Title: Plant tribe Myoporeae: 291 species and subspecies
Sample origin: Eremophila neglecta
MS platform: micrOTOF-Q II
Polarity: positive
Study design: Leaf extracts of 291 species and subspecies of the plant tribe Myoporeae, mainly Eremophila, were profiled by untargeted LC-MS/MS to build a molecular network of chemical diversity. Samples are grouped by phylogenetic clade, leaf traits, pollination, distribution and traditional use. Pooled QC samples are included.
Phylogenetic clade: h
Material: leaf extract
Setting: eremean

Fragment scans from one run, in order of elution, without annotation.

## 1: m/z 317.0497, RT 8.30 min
* 93.0754	4%
* 131.0518	4%
* 147.0838	3%
* 156.1287	3%
* 161.0939	5%
* 171.0785	4%
* 175.0723	3%
* 201.1298	3%
* 211.1084	3%
* 213.1337	5%
* 302.0422	100%
* 303.0450	18%
* 304.0510	5%

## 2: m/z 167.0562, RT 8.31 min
* 65.0383	6%
* 77.0379	100%
* 78.0438	7%
* 79.0538	8%
* 81.0348	17%
* 91.0540	83%
* 93.0697	63%
* 94.0754	7%
* 95.0113	4%
* 95.0900	4%
* 103.0591	9%
* 105.0449	11%
* 121.0659	15%
* 149.0589	4%

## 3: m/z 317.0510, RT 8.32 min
* 147.1052	2%
* 159.0773	2%
* 161.0923	2%
* 168.0039	4%
* 171.0840	2%
* 189.0927	1%
* 199.1084	2%
* 213.1295	2%
* 227.1493	3%
* 280.1656	1%
* 287.0737	1%
* 302.0414	100%
* 302.1744	2%
* 303.0455	16%

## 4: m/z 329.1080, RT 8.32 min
* 69.0316	8%
* 77.0381	5%
* 79.0529	8%
* 85.0277	14%
* 93.0698	34%
* 94.0698	5%
* 97.0269	5%
* 121.0647	70%
* 122.0678	7%
* 149.0600	54%
* 167.0708	100%
* 168.0727	6%
* 171.0783	5%
* 227.1585	5%

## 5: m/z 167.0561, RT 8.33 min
* 65.0388	4%
* 67.0526	5%
* 77.0378	100%
* 78.0451	6%
* 79.0540	10%
* 81.0344	14%
* 91.0549	87%
* 92.0570	8%
* 93.0696	52%
* 94.0727	5%
* 95.0488	9%
* 103.0541	10%
* 105.0455	12%
* 121.0639	16%

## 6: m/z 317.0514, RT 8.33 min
* 131.0516	2%
* 167.0706	1%
* 168.0040	4%
* 169.0150	1%
* 169.0403	1%
* 171.0807	2%
* 173.1028	2%
* 175.0777	1%
* 185.0984	1%
* 187.0677	2%
* 281.1806	2%
* 302.0430	100%
* 303.0430	18%
* 304.0435	3%

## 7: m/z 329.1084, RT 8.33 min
* 77.0382	8%
* 81.0314	5%
* 85.0280	14%
* 91.0538	8%
* 93.0697	40%
* 94.0745	5%
* 121.0655	83%
* 122.0693	7%
* 127.0368	5%
* 139.0761	3%
* 149.0603	51%
* 150.0665	4%
* 167.0708	100%
* 168.0740	14%

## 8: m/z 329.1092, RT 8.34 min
* 69.0363	5%
* 77.0355	4%
* 79.0546	5%
* 85.0285	11%
* 91.0555	6%
* 93.0699	43%
* 95.0842	5%
* 107.0494	3%
* 121.0656	85%
* 122.0688	8%
* 149.0600	56%
* 150.0644	7%
* 167.0703	100%
* 168.0776	10%

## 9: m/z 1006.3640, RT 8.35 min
* 149.0612	4%
* 167.0693	49%
* 168.0749	4%
* 297.1100	5%
* 298.1142	2%
* 329.1238	100%
* 330.1242	13%
* 331.1390	2%
* 333.1239	1%
* 495.1796	6%
* 496.1776	2%
* 512.2129	11%
* 513.2164	4%
* 643.2276	2%

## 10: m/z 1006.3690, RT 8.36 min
* 149.0601	5%
* 167.0714	55%
* 168.0732	5%
* 297.1133	5%
* 298.1118	2%
* 311.1152	1%
* 329.1244	100%
* 329.3141	1%
* 330.1268	21%
* 331.1374	2%
* 495.1896	4%
* 496.2002	2%
* 512.2111	11%
* 513.2172	4%

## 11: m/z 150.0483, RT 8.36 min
* 65.0393	8%
* 77.0388	100%
* 78.0458	15%
* 79.0558	7%
* 81.0341	18%
* 91.0540	69%
* 92.0590	6%
* 93.0697	15%
* 95.0495	12%
* 103.0563	18%
* 105.0451	10%
* 121.0630	13%
* 131.0494	24%
* 134.0366	9%

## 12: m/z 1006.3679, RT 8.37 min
* 149.0611	4%
* 167.0708	56%
* 168.0679	4%
* 297.1152	6%
* 329.1242	100%
* 330.1291	15%
* 330.2097	2%
* 331.1254	2%
* 495.1877	6%
* 495.2567	2%
* 496.1905	2%
* 512.2089	11%
* 513.2106	3%
* 769.8329	1%

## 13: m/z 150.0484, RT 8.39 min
* 65.0387	7%
* 77.0378	100%
* 78.0431	15%
* 81.0339	17%
* 91.0542	65%
* 92.0602	6%
* 93.0700	19%
* 94.0728	5%
* 95.0507	7%
* 103.0565	15%
* 105.0463	5%
* 121.0653	14%
* 131.0503	17%
* 134.0355	17%

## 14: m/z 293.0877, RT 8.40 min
* 83.0505	4%
* 91.0553	5%
* 107.0591	4%
* 111.0468	3%
* 119.0477	14%
* 129.0584	2%
* 147.0441	100%
* 148.0448	14%
* 149.0588	3%
* 163.1557	3%

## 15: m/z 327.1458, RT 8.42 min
* 69.0338	5%
* 73.0305	5%
* 77.0456	6%
* 85.0308	10%
* 91.0554	7%
* 93.0694	41%
* 95.0838	7%
* 121.0652	71%
* 122.0713	6%
* 149.0613	60%
* 167.0715	100%
* 168.0754	6%
* 225.0970	10%
* 253.0789	5%

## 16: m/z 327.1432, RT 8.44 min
* 69.0317	9%
* 85.0319	9%
* 85.0870	8%
* 93.0688	46%
* 99.0436	7%
* 121.0644	90%
* 139.0756	8%
* 149.0623	50%
* 167.0710	100%
* 168.0713	7%
* 171.0796	7%
* 201.0564	7%
* 225.0925	27%
* 253.0948	17%

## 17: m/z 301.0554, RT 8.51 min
* 95.0857	29%
* 105.0725	12%
* 131.0486	33%
* 132.0530	17%
* 214.1007	12%
* 286.0502	100%
* 287.0477	16%

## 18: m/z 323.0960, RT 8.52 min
* 83.0492	3%
* 91.0481	2%
* 118.0371	3%
* 145.0289	37%
* 146.0289	3%
* 149.0710	4%
* 150.0637	2%
* 163.0423	7%
* 177.0549	100%
* 178.0596	14%
* 179.0558	3%
* 215.0933	2%
* 247.0823	3%
* 305.1089	2%

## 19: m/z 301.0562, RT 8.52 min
* 81.0662	20%
* 95.0871	32%
* 103.0563	20%
* 105.0753	21%
* 131.0476	60%
* 143.0852	21%
* 183.0201	14%
* 227.1773	14%
* 286.0454	100%
* 287.0715	18%

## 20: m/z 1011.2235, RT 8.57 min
* 163.0403	9%
* 325.0905	31%
* 326.0976	6%
* 471.1511	4%
* 541.0984	100%
* 542.1041	35%
* 542.3226	4%
* 543.0912	5%
* 544.1057	5%
* 847.1722	5%
* 865.1689	12%
* 865.2248	12%
* 866.2008	7%
* 950.7836	4%

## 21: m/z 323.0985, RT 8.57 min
* 83.0521	1%
* 89.0399	2%
* 111.0430	2%
* 117.0330	3%
* 129.0568	1%
* 137.0622	3%
* 145.0293	29%
* 146.0306	3%
* 149.0583	1%
* 177.0545	100%
* 178.0584	12%
* 179.0554	2%
* 247.0566	2%

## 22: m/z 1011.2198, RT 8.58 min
* 147.0663	4%
* 163.0411	11%
* 181.0465	4%
* 325.0904	18%
* 326.0947	8%
* 471.1582	3%
* 541.1002	100%
* 541.3206	4%
* 542.1010	34%
* 543.1043	8%
* 543.1840	4%
* 865.1777	13%
* 865.2576	8%
* 866.1884	6%

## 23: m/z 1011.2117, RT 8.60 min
* 163.0378	6%
* 164.0383	3%
* 325.0908	26%
* 326.1009	3%
* 541.0974	100%
* 541.3306	4%
* 542.1008	30%
* 543.1077	4%
* 583.1138	3%
* 687.2589	2%
* 865.1707	7%
* 866.1645	3%
* 867.1769	3%

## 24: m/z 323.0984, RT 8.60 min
* 83.0483	3%
* 89.0376	2%
* 117.0321	3%
* 129.0531	2%
* 137.0580	3%
* 145.0293	28%
* 146.0302	3%
* 147.0622	1%
* 149.0598	2%
* 177.0552	100%
* 178.0564	12%
* 179.0606	1%
* 247.0591	2%
* 248.0542	1%

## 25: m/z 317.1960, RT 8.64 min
* 69.0700	19%
* 109.1013	10%
* 159.0804	25%
* 171.0814	58%
* 173.0956	14%
* 177.0874	13%
* 191.1040	12%
* 197.0941	11%
* 213.1255	48%
* 225.1294	51%
* 226.1305	11%
* 239.1435	11%
* 302.0405	100%
* 303.0451	11%

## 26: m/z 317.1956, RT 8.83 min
* 109.1004	19%
* 157.0636	16%
* 159.0837	17%
* 171.0814	59%
* 173.0963	11%
* 185.0963	17%
* 189.0890	16%
* 199.1094	19%
* 213.1278	100%
* 214.1296	14%
* 225.1268	74%
* 226.1298	15%
* 239.1419	15%
* 281.1891	28%

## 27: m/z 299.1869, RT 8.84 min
* 173.0979	10%
* 185.0956	17%
* 197.0948	19%
* 197.1277	11%
* 199.1104	21%
* 211.1122	12%
* 213.1276	17%
* 225.1294	100%
* 226.1291	30%
* 229.1576	13%
* 239.1426	44%
* 243.1380	12%
* 281.1909	60%
* 282.1943	15%

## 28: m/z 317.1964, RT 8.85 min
* 159.0816	18%
* 171.0808	52%
* 172.0816	13%
* 173.0963	12%
* 185.0971	14%
* 199.1128	18%
* 211.1082	12%
* 213.1273	100%
* 214.1294	19%
* 225.1273	86%
* 226.1314	15%
* 231.1376	13%
* 269.1892	14%
* 281.1896	17%

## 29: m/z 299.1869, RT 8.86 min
* 171.0775	14%
* 185.1020	12%
* 197.0983	17%
* 210.1007	14%
* 211.1184	13%
* 225.1300	100%
* 229.1609	20%
* 230.1580	10%
* 238.1326	12%
* 239.1421	54%
* 240.1473	10%
* 255.1730	11%
* 281.1912	66%
* 282.1951	13%

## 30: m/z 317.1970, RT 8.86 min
* 69.0700	14%
* 159.0798	25%
* 171.0802	65%
* 185.1002	17%
* 189.0904	16%
* 197.0925	14%
* 199.1120	22%
* 213.1275	100%
* 214.1334	15%
* 225.1283	90%
* 226.1329	19%
* 239.1454	18%
* 269.1868	15%
* 281.1920	19%

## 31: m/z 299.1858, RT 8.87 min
* 171.0780	13%
* 173.0918	11%
* 184.0858	9%
* 197.0956	13%
* 197.1296	10%
* 211.1122	17%
* 213.1285	18%
* 225.1266	100%
* 226.1316	12%
* 229.1562	23%
* 238.1377	14%
* 239.1454	45%
* 240.1444	12%
* 281.1928	55%

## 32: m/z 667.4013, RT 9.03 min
* 205.0827	9%
* 261.1494	8%
* 269.1883	9%
* 281.1846	28%
* 282.1976	9%
* 297.1927	9%
* 299.2006	100%
* 300.2060	19%
* 315.1981	28%
* 317.2118	60%
* 318.2137	10%
* 595.3862	10%
* 597.3799	10%
* 598.3968	9%

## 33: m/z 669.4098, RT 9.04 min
* 225.1193	10%
* 269.1847	9%
* 281.1873	28%
* 282.1984	8%
* 299.2024	100%
* 300.2052	22%
* 315.2065	16%
* 316.2036	12%
* 317.2111	56%
* 318.2090	11%
* 596.3552	7%
* 597.4075	15%
* 598.4011	13%
* 615.4118	7%

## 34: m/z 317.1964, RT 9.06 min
* 147.0802	33%
* 159.0842	40%
* 171.0792	47%
* 177.0913	50%
* 185.0954	36%
* 189.0885	29%
* 211.1133	33%
* 213.1290	60%
* 225.1285	100%
* 239.1435	58%
* 241.1221	29%
* 253.1581	35%
* 281.1945	99%
* 282.1978	30%

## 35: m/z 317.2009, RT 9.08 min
* 159.0788	41%
* 171.0798	42%
* 177.0933	40%
* 185.0970	41%
* 199.1121	28%
* 211.1118	46%
* 213.1269	65%
* 225.1288	73%
* 226.1334	31%
* 239.1464	45%
* 253.1569	36%
* 281.1913	100%
* 282.1938	27%
* 297.1802	26%

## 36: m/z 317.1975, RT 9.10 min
* 159.0791	41%
* 161.0959	28%
* 171.0802	44%
* 173.0978	26%
* 175.0778	28%
* 177.0910	29%
* 185.0970	38%
* 211.1129	37%
* 213.1275	74%
* 225.1280	100%
* 239.1436	73%
* 253.1571	33%
* 281.1910	75%
* 282.1921	29%

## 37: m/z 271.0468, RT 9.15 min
* 119.0513	25%
* 153.0188	55%
* 155.0853	31%
* 171.0823	100%
* 172.0813	33%
* 187.1136	22%
* 213.1318	21%

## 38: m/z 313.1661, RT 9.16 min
* 69.0683	26%
* 147.0805	24%
* 159.0816	43%
* 173.0905	33%
* 175.0759	44%
* 177.0538	24%
* 177.0894	100%
* 185.0957	44%
* 187.0746	26%
* 199.1091	24%
* 211.1142	25%
* 225.1266	24%
* 241.1246	25%
* 297.1828	45%

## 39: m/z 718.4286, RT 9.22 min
* 173.0997	5%
* 215.1413	5%
* 225.1353	5%
* 257.1584	7%
* 269.1841	5%
* 279.1712	7%
* 299.2144	9%
* 315.2071	8%
* 316.1991	9%
* 333.2075	16%
* 368.2440	100%
* 368.4230	6%
* 369.2399	18%
* 370.2660	9%

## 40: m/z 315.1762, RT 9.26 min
* 147.0812	25%
* 159.0830	37%
* 171.0819	26%
* 175.0756	47%
* 177.0926	59%
* 185.0978	100%
* 187.0749	38%
* 199.1117	27%
* 201.1245	28%
* 205.0881	34%
* 213.1253	40%
* 241.1236	46%
* 279.1793	25%
* 297.1856	46%

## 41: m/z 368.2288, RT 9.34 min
* 125.0962	15%
* 159.0852	10%
* 171.0796	16%
* 173.0959	13%
* 191.1131	14%
* 213.1282	12%
* 215.1466	11%
* 225.1270	100%
* 226.1337	17%
* 239.1499	11%
* 252.1590	11%
* 281.1913	12%
* 313.1794	36%
* 314.1782	16%

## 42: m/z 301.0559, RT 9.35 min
* 81.0699	12%
* 135.0815	10%
* 159.0764	11%
* 171.0786	11%
* 213.1288	21%
* 225.1271	22%
* 239.1113	23%
* 239.1414	15%
* 243.0635	23%
* 257.1137	23%
* 267.1003	18%
* 285.1163	10%
* 286.0458	100%
* 287.0597	13%

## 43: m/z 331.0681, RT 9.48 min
* 183.0816	30%
* 191.0663	44%
* 197.0992	62%
* 199.1222	34%
* 211.1102	48%
* 213.1282	63%
* 229.1620	64%
* 239.1478	100%
* 245.1146	40%
* 257.1573	91%
* 270.0508	36%
* 315.0515	74%
* 315.1726	60%
* 316.0584	45%

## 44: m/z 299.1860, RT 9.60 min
* 69.0673	9%
* 161.0913	8%
* 171.0957	7%
* 172.0867	6%
* 185.0924	7%
* 199.1113	9%
* 213.1269	11%
* 223.1021	7%
* 225.1249	20%
* 241.1595	21%
* 256.1611	8%
* 258.0493	14%
* 281.1855	21%
* 286.0479	100%

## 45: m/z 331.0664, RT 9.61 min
* 69.0705	11%
* 147.0792	11%
* 159.0810	21%
* 173.0957	19%
* 191.0331	11%
* 191.0711	13%
* 217.0869	16%
* 255.1076	13%
* 270.0520	41%
* 298.0469	100%
* 299.0525	15%
* 316.0567	57%
* 317.0576	13%
* 329.1718	16%

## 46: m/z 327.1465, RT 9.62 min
* 107.0842	27%
* 159.0799	37%
* 173.0964	43%
* 189.0544	44%
* 191.0334	38%
* 191.0689	100%
* 203.0757	40%
* 213.0966	40%
* 217.0852	71%
* 219.0678	28%
* 231.1031	51%
* 245.1158	48%
* 255.1048	41%
* 311.1656	37%

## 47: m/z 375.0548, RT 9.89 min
* 168.0034	62%
* 169.0227	31%
* 194.0831	33%
* 230.0536	33%
* 239.1500	59%
* 243.0715	40%
* 304.0684	39%
* 314.2042	39%
* 315.0460	60%
* 317.0286	99%
* 332.0518	30%
* 345.0242	70%
* 360.0419	100%
* 361.0438	29%

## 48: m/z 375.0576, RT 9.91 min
* 169.0105	41%
* 210.0383	31%
* 219.0273	32%
* 233.0392	32%
* 244.0796	30%
* 259.0548	36%
* 287.0614	49%
* 297.2016	41%
* 315.0446	73%
* 317.0272	100%
* 318.0297	31%
* 332.0611	47%
* 347.0741	67%
* 360.0433	51%

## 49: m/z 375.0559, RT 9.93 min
* 177.0938	15%
* 276.0552	14%
* 287.0474	19%
* 289.0479	19%
* 301.0346	16%
* 304.0614	24%
* 315.0420	31%
* 317.0314	100%
* 318.0747	16%
* 331.0457	14%
* 332.0540	20%
* 345.0233	26%
* 347.0755	33%
* 360.0432	19%

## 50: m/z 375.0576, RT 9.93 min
* 169.0087	21%
* 183.0256	24%
* 227.0875	18%
* 273.0415	19%
* 285.0483	22%
* 289.0358	19%
* 315.0510	37%
* 316.0483	16%
* 317.0312	100%
* 332.0455	47%
* 343.0434	29%
* 345.0253	41%
* 347.0742	66%
* 360.0477	33%

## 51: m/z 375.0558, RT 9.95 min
* 169.0130	13%
* 179.0265	13%
* 193.0505	19%
* 287.0525	14%
* 289.0367	16%
* 301.0273	12%
* 304.0621	14%
* 315.0500	34%
* 317.0293	100%
* 332.0510	22%
* 343.0368	15%
* 345.0223	15%
* 347.0740	25%
* 360.0534	23%

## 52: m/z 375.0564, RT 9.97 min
* 169.0105	34%
* 193.0443	32%
* 231.0574	19%
* 287.0531	24%
* 301.0359	20%
* 304.0619	19%
* 314.0417	18%
* 315.0493	52%
* 317.0297	100%
* 318.0373	18%
* 332.0504	35%
* 342.0350	24%
* 347.0783	38%
* 360.0391	33%

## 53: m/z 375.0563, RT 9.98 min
* 169.0081	17%
* 193.0504	25%
* 259.0577	17%
* 289.0341	21%
* 301.0376	18%
* 304.0600	33%
* 314.0416	23%
* 315.0451	35%
* 317.0317	100%
* 332.0538	28%
* 343.0436	19%
* 345.0165	34%
* 347.0805	27%
* 360.0495	46%

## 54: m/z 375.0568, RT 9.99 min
* 169.0149	17%
* 191.0350	18%
* 193.0506	29%
* 287.0589	22%
* 289.0407	29%
* 301.0272	26%
* 304.0552	25%
* 315.0471	41%
* 317.0282	100%
* 332.0797	25%
* 343.0352	21%
* 345.0231	17%
* 347.0815	22%
* 360.0422	43%

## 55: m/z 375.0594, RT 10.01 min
* 169.0164	26%
* 193.0455	30%
* 219.0302	29%
* 287.0656	30%
* 301.0329	27%
* 304.0652	28%
* 315.0544	31%
* 316.0463	26%
* 317.0299	100%
* 317.0796	44%
* 329.0398	30%
* 332.0466	28%
* 347.0851	54%
* 360.0477	31%

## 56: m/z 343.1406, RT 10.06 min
* 67.0560	7%
* 81.0698	8%
* 93.0693	7%
* 95.0853	26%
* 197.1346	6%
* 231.0660	34%
* 232.0685	9%
* 243.0653	61%
* 244.0731	100%
* 245.0812	29%
* 255.0577	6%
* 265.0817	6%
* 325.1457	23%
* 326.1427	9%

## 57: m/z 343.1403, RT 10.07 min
* 81.0710	8%
* 95.0857	42%
* 191.0694	9%
* 215.0736	7%
* 231.0670	71%
* 243.0643	37%
* 243.1365	8%
* 244.0735	100%
* 245.0801	29%
* 257.0892	9%
* 269.1060	8%
* 292.1199	8%
* 325.1483	36%
* 326.1403	11%

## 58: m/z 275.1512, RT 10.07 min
* 109.0650	8%
* 121.0653	32%
* 135.0840	11%
* 146.0750	12%
* 147.0786	17%
* 155.0812	13%
* 159.0814	23%
* 161.0964	100%
* 162.0972	10%
* 173.0993	27%
* 175.1084	26%
* 197.1224	8%
* 215.1375	15%
* 257.1481	12%

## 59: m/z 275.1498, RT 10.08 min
* 105.0713	14%
* 107.0863	9%
* 119.0849	10%
* 121.0656	34%
* 135.0818	14%
* 146.0707	14%
* 147.0820	22%
* 159.0815	13%
* 161.0952	100%
* 162.1005	12%
* 173.0985	29%
* 174.0999	10%
* 175.1117	24%
* 187.1117	14%

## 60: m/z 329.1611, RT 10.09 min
* 171.0810	4%
* 196.0898	3%
* 211.1157	5%
* 217.0785	3%
* 227.1069	3%
* 267.1766	7%
* 268.1138	3%
* 273.0458	6%
* 281.0395	6%
* 298.0458	13%
* 301.0332	16%
* 315.0514	8%
* 316.0562	100%
* 317.0612	12%
